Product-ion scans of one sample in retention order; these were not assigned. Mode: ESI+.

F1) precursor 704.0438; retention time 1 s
strong (>30%): 644.0111
medium (5-30%): 602.0177 622.0219 645.0162

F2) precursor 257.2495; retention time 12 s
strong (>30%): 84.9594 140.9166 158.9271 176.9376
medium (5-30%): 130.9324 170.9269 186.9223 194.9487 198.9398 204.9327 214.9166 216.9495 232.9267 250.9390
weak (<5%): 96.9266 102.9691 112.9210 160.9249 160.9610 162.9204 222.9426 234.9605

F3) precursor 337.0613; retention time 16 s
strong (>30%): 132.0031 146.0190 203.0760 204.0235 279.0555 337.0614
medium (5-30%): 134.0183 138.0515 160.0330 175.0450 178.0080 189.0610 190.0077 191.0768 205.0265 217.0550 221.0520 233.0503 235.0666 247.0652 261.0454 280.0576

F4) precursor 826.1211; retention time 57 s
strong (>30%): 622.0278
medium (5-30%): 188.0708 205.0960 623.0314
weak (<5%): 146.0599 189.0728 206.0989 249.0591 540.0118 624.0333

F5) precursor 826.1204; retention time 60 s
strong (>30%): 188.0704 622.0291
medium (5-30%): 189.0742 205.0961 623.0333
weak (<5%): 146.0590 206.0990 227.0777 249.0611 540.0009 624.0306

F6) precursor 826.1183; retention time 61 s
strong (>30%): 188.0700 622.0295
medium (5-30%): 205.0967 623.0318
weak (<5%): 146.0596 189.0736 206.0989 249.0600 540.0084 624.0366 644.0120

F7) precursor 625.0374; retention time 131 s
strong (>30%): 622.0284
medium (5-30%): 540.0059 623.0317
weak (<5%): 331.9536 351.9597 393.9706 413.9761 415.9727 455.9882 475.9916 477.9883 541.0084 558.0164

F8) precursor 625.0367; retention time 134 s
strong (>30%): 622.0286
medium (5-30%): 540.0061 623.0317
weak (<5%): 331.9541 393.9708 413.9755 415.9727 455.9881 475.9930 477.9896 541.0082 558.0176

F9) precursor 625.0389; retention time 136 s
strong (>30%): 622.0289
medium (5-30%): 540.0064 623.0312
weak (<5%): 331.9539 393.9712 413.9780 415.9724 455.9886 475.9939 477.9896 541.0091 558.0175

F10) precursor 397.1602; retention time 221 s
strong (>30%): 397.1605
medium (5-30%): 361.1826
weak (<5%): 234.1443 362.1844

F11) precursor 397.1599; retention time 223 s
strong (>30%): 397.1589
medium (5-30%): 361.1834
weak (<5%): 234.1513 271.1506 279.0504 305.1637 337.2015 362.1911

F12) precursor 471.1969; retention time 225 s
strong (>30%): 471.1960
medium (5-30%): 435.2195
weak (<5%): 108.0441 156.0126 156.0746 183.0987 198.0244 218.0225 254.1042 259.1135 271.1474 285.1283 311.0816 318.0652 353.0938 361.1837 436.2227 437.1193

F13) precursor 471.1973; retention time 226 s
strong (>30%): 471.1979
medium (5-30%): 156.0770 435.2155
weak (<5%): 108.0415 134.0583 135.0627 156.0118 218.0246 254.1032 311.0836 318.0651 353.0883 383.1169 436.2263 469.2758

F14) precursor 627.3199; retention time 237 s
strong (>30%): 624.0353 627.3177
medium (5-30%): 542.0105 625.0352
weak (<5%): 395.9781 413.9773 480.0182 560.0248 623.0279

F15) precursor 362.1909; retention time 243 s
strong (>30%): 218.1510 362.1911
medium (5-30%): 227.0595

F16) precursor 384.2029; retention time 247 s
strong (>30%): 384.2032
medium (5-30%): 151.0399 381.1989 381.6920 382.1961

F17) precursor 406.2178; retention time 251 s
strong (>30%): 406.2167
medium (5-30%): 205.1314 233.0706 246.1860 403.7098
weak (<5%): 224.1260 277.0945

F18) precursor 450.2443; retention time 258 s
strong (>30%): 450.2429
medium (5-30%): 447.2274 447.7338
weak (<5%): 89.0604 109.1012 147.1193 240.1093

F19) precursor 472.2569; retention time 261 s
strong (>30%): 472.2555
medium (5-30%): 142.9384 240.1134 469.2484 470.2625
weak (<5%): 89.0613 133.0872 177.1118 319.0547 469.7573

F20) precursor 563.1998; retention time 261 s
strong (>30%): 563.2018
medium (5-30%): 389.2321 527.2224
weak (<5%): 390.2515 491.2415 492.2544 529.2195 561.2856

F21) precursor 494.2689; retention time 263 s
strong (>30%): 491.1579 494.2700
medium (5-30%): 491.2579 492.1642 492.2885
weak (<5%): 111.0419 271.1044 300.1935 332.2230 333.0627 367.0453 385.0499 455.1864 464.2615 491.7599 492.2160

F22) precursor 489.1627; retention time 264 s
strong (>30%): 489.1624
medium (5-30%): 164.9216 385.0447 453.1827
weak (<5%): 111.0442 133.0856 367.0405

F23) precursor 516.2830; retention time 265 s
strong (>30%): 516.2822
weak (<5%): 120.0783 133.0850 164.9223 277.0994 513.2714 513.7745

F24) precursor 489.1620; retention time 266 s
strong (>30%): 489.1628
medium (5-30%): 453.1843 455.1833
weak (<5%): 487.2305

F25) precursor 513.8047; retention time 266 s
strong (>30%): 251.0811 511.3101 512.2939

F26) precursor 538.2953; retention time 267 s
strong (>30%): 538.2951
weak (<5%): 133.0869 144.0776 166.0903 306.1558 535.2836 535.7893 536.3063

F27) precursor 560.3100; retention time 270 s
strong (>30%): 560.3069
medium (5-30%): 387.2136
weak (<5%): 89.0602 133.0855 144.0771 199.0203 540.2990 557.2998

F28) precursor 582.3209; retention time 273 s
strong (>30%): 582.3209
medium (5-30%): 579.3183
weak (<5%): 89.0612 177.1133

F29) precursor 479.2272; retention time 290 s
strong (>30%): 285.1852
medium (5-30%): 141.0174 191.1038 243.1378 286.1852 458.2520 461.2108 462.2336 477.2653

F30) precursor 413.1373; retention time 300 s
strong (>30%): 142.9381
medium (5-30%): 197.1319 213.1623 253.1919 254.1958 271.2043
weak (<5%): 145.0979 147.1236 160.9469 173.1348 184.1154 198.1363 214.1670 225.1609 272.2085

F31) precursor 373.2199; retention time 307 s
strong (>30%): 373.2210
medium (5-30%): 58.9618 186.9675 234.9045 280.9819 314.1866

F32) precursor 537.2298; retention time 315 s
strong (>30%): 359.2567
medium (5-30%): 199.0200 360.2580 535.2872
weak (<5%): 361.2332 518.3135

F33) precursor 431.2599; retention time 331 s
strong (>30%): 431.2596
medium (5-30%): 139.0033 227.1772 288.2354 321.2546 339.2700 372.2485 414.3013 429.2511

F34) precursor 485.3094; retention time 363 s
strong (>30%): 485.3082
medium (5-30%): 483.2977

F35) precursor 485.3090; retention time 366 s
strong (>30%): 485.3085
medium (5-30%): 483.2952

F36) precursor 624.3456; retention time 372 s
strong (>30%): 622.0286
medium (5-30%): 255.2102 540.0057
weak (<5%): 256.2142 273.2213 331.9544 351.9597 393.9707 413.9771 415.9751 449.2529 455.9897 475.9942 477.9890 541.0098 558.0159

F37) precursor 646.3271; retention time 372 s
strong (>30%): 469.2927
medium (5-30%): 451.2818 470.2969 471.2977 511.2997 646.3282
weak (<5%): 179.0685 199.0206 255.2122 452.2816 512.3040 644.0035

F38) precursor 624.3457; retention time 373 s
strong (>30%): 622.0289
medium (5-30%): 255.2105 540.0061
weak (<5%): 256.2141 273.2204 331.9535 351.9607 393.9718 413.9774 415.9731 449.2512 455.9877 475.9935 477.9896 541.0105 558.0179

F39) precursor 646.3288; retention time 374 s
strong (>30%): 469.2919 470.2940
medium (5-30%): 199.0237 217.0306 451.2821 511.3071 644.0115 646.3239
weak (<5%): 179.0666 255.2089 452.2848 471.2968

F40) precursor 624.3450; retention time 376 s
strong (>30%): 622.0290
medium (5-30%): 540.0064
weak (<5%): 331.9532 393.9697 413.9778 415.9716 455.9880 475.9946 477.9895 541.0084 558.0172

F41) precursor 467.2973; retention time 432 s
strong (>30%): 467.2983
medium (5-30%): 96.0868 123.0803 129.0535 419.1703 429.3414 430.3376 465.2481

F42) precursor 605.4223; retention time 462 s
strong (>30%): 605.4222
medium (5-30%): 605.3511

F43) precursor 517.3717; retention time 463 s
strong (>30%): 517.3724
medium (5-30%): 446.2309
weak (<5%): 343.1794 343.2184

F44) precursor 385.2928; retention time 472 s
strong (>30%): 385.2944
medium (5-30%): 297.2830 324.3268 355.2161
weak (<5%): 109.0623 123.0423 339.2236

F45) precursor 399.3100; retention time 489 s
strong (>30%): 399.3087
medium (5-30%): 311.2916 343.2221

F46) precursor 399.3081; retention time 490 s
strong (>30%): 399.3080
medium (5-30%): 115.9614 311.2922 343.2198
weak (<5%): 343.1331

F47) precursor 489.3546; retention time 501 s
strong (>30%): 263.0468 319.1087 375.1720 489.3549
medium (5-30%): 125.0618 153.1281 209.0778 264.0601 320.1146 371.2510 376.1734 431.2330 451.3016 487.3438

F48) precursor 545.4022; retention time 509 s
strong (>30%): 545.4041
weak (<5%): 197.0778

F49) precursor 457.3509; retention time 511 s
strong (>30%): 457.3512
medium (5-30%): 343.2238 345.2412
weak (<5%): 137.0564 344.2209

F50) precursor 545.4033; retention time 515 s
strong (>30%): 545.4015
medium (5-30%): 123.0410 345.2353 369.2035 494.0170 509.3312 511.3315

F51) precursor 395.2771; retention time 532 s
strong (>30%): 395.2762
medium (5-30%): 116.9723 126.9671 145.0158 153.0186 158.9941 160.9906 167.0347 170.9957 172.9896 173.0115 174.9902 176.9851 189.0053 191.0008 198.9991 199.0252 201.1478 209.0800 229.1795 313.1640 331.1763

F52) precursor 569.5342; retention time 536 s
strong (>30%): 569.5339
medium (5-30%): 317.2531 551.5214 552.5243
weak (<5%): 77.0056 99.0628 111.0605 113.0777 117.0358 117.0750 123.0400 131.0880 149.0980 181.0837 195.0999 313.2919 318.2546 331.3040 553.5317 566.6232 567.2740 567.3602

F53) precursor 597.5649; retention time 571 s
strong (>30%): 597.5642
medium (5-30%): 95.0864 123.0428 137.0557 163.0719 181.0823 184.8887 197.0790 209.0794 211.0954 235.1288 251.1256 265.1094 267.1194 311.1096 331.3075 345.2797 579.5581 595.3367 595.3858
weak (<5%): 221.1140 227.1293

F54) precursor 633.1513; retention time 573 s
strong (>30%): 633.1507
medium (5-30%): 223.0649 355.0716 356.0723 357.0685
weak (<5%): 224.0659 225.0573 267.0016 268.9934 285.0129 287.0104 299.0606 300.0627 301.0630 343.0182 358.0659 359.0551 361.0273 372.0987 373.0982 431.0835 631.4854

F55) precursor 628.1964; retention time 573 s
strong (>30%): 223.0642 285.0098 299.0647 355.0699
medium (5-30%): 73.0477 149.0433 225.0429 267.0006 281.0524 286.0094 297.0788 301.0612 331.1014 341.0178 356.0719 357.0688 359.0312 360.0249 371.1020 373.0901 429.0878 625.0374

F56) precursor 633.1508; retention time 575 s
strong (>30%): 633.1502
medium (5-30%): 223.0604 356.0662 357.0686
weak (<5%): 151.0728 211.0934 224.0612 225.0618 242.8462 266.9970 281.0497 285.0126 286.0116 287.0086 299.0617 300.0692 331.1031 355.0714 358.0705 361.0249 373.0958

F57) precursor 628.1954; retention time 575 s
strong (>30%): 223.0634 285.0080 355.0698 356.0691
medium (5-30%): 167.0564 224.0632 225.0413 242.8495 267.0005 281.0531 282.0519 299.0622 300.0640 331.1048 343.1035 357.0667 359.0305 371.1043 372.0981 429.0857 625.0331 625.3920

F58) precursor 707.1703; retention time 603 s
strong (>30%): 707.1685
medium (5-30%): 355.0712 357.0679
weak (<5%): 149.0431 167.0575 223.0625 224.0643 281.0503 283.0506 285.0077 286.0078 299.0621 300.0652 301.0624 341.0150 343.0188 356.0729 358.0644 359.0304 361.0270 373.1028 431.0888

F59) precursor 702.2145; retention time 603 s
strong (>30%): 299.0614 355.0700 356.0683 359.0294
medium (5-30%): 149.0440 223.0628 224.0632 225.0436 267.0002 281.0523 285.0103 297.0822 300.0595 301.0638 341.0166 342.0205 357.0666 360.0306 371.1017 372.1021 429.0889 430.0908

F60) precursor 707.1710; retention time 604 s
strong (>30%): 707.1693
medium (5-30%): 299.0617 355.0689 357.0687
weak (<5%): 80.9478 149.0457 223.0660 225.0598 281.0495 283.0487 285.0092 287.0127 300.0605 301.0609 341.0164 343.0184 356.0726 359.0283 360.0345 371.1002 373.0995 431.0920

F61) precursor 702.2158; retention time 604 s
strong (>30%): 223.0636 299.0623 355.0706 356.0713 371.1008
medium (5-30%): 224.0659 225.0425 266.9993 281.0511 285.0111 286.0083 300.0652 341.0173 342.0157 357.0725 359.0272 360.0282 361.0219 373.1024 429.0884 430.0902 445.1233

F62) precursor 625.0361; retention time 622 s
strong (>30%): 622.0295
medium (5-30%): 540.0065 623.0321
weak (<5%): 331.9548 393.9714 413.9769 415.9719 455.9887 475.9938 477.9907 541.0100 558.0184

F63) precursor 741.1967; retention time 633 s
strong (>30%): 149.0443 167.0557 281.0528 299.0619 300.0621 341.0177 359.0294 415.0405
medium (5-30%): 73.0465 147.0653 221.0806 225.0430 239.0965 282.0496 285.0100 301.0578 344.9772 355.0698 360.0296 361.0277 416.0339 429.0909

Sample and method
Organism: Homo sapiens
MS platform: maXis
Preparation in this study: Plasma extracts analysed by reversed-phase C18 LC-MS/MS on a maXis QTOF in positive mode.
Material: blood plasma
Method: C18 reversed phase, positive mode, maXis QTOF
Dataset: ONR - Human-Plasma - QTOF
